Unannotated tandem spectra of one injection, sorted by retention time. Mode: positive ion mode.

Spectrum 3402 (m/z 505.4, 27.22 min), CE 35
peak 262.3 I=118
peak 271.3 I=1000
peak 302.1 I=107
peak 326.5 I=105
peak 413.1 I=210
peak 431.2 I=126
peak 458.1 I=98
peak 459.0 I=86
peak 470.1 I=135
peak 485.1 I=88
peak 486.1 I=124
peak 487.1 I=125
peak 488.2 I=277
peak 495.1 I=93

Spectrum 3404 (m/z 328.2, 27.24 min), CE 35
peak 133.1 I=83
peak 177.0 I=49
peak 283.2 I=1000
peak 284.2 I=147

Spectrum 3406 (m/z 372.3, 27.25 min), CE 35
peak 327.2 I=1000
peak 328.2 I=122

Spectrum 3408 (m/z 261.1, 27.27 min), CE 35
peak 98.0 I=1000
peak 99.0 I=119
peak 126.1 I=87
peak 140.1 I=179
peak 144.0 I=89
peak 204.2 I=95
peak 215.4 I=103
peak 218.8 I=126
peak 221.0 I=77
peak 242.1 I=269
peak 243.0 I=187
peak 244.2 I=211
peak 252.7 I=71
peak 261.0 I=633

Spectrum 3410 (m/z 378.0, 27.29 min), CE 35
peak 307.9 I=59
peak 309.2 I=285
peak 310.0 I=1000
peak 311.0 I=112

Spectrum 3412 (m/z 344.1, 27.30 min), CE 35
peak 147.1 I=388
peak 148.2 I=52
peak 165.1 I=542
peak 166.1 I=41
peak 180.1 I=62
peak 181.9 I=55
peak 308.9 I=95
peak 327.1 I=1000
peak 328.3 I=69

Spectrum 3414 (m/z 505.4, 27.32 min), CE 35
peak 271.2 I=1000
peak 341.1 I=82
peak 342.1 I=70
peak 343.0 I=106
peak 413.1 I=103
peak 422.9 I=66
peak 441.0 I=98
peak 458.1 I=113
peak 459.1 I=111
peak 470.2 I=71
peak 485.1 I=75
peak 486.0 I=81
peak 486.9 I=113
peak 488.1 I=228

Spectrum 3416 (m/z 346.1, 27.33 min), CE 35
peak 140.0 I=59
peak 147.0 I=186
peak 148.0 I=166
peak 165.2 I=165
peak 166.2 I=240
peak 264.0 I=69
peak 284.2 I=248
peak 302.2 I=69
peak 309.8 I=121
peak 311.1 I=51
peak 325.9 I=74
peak 327.0 I=60
peak 328.2 I=1000
peak 329.2 I=164

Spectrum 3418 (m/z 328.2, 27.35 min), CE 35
peak 133.1 I=75
peak 177.0 I=51
peak 283.1 I=1000
peak 284.1 I=133

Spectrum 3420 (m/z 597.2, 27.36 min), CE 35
peak 441.1 I=61
peak 459.0 I=1000
peak 477.0 I=200
peak 483.1 I=94
peak 512.9 I=65
peak 525.0 I=457
peak 543.0 I=208
peak 561.0 I=971
peak 578.9 I=196

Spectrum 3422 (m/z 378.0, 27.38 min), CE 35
peak 309.2 I=218
peak 310.0 I=1000
peak 310.9 I=128

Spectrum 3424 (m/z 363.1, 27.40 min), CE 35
peak 346.1 I=1000
peak 347.1 I=130

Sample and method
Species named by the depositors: Lotus japonicus
Instrument: LTQ-FT (Thermo Fisher Scientific)
This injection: ecotype: MG-20; organism: Lotus japonicus; tissue: leaf
Dataset: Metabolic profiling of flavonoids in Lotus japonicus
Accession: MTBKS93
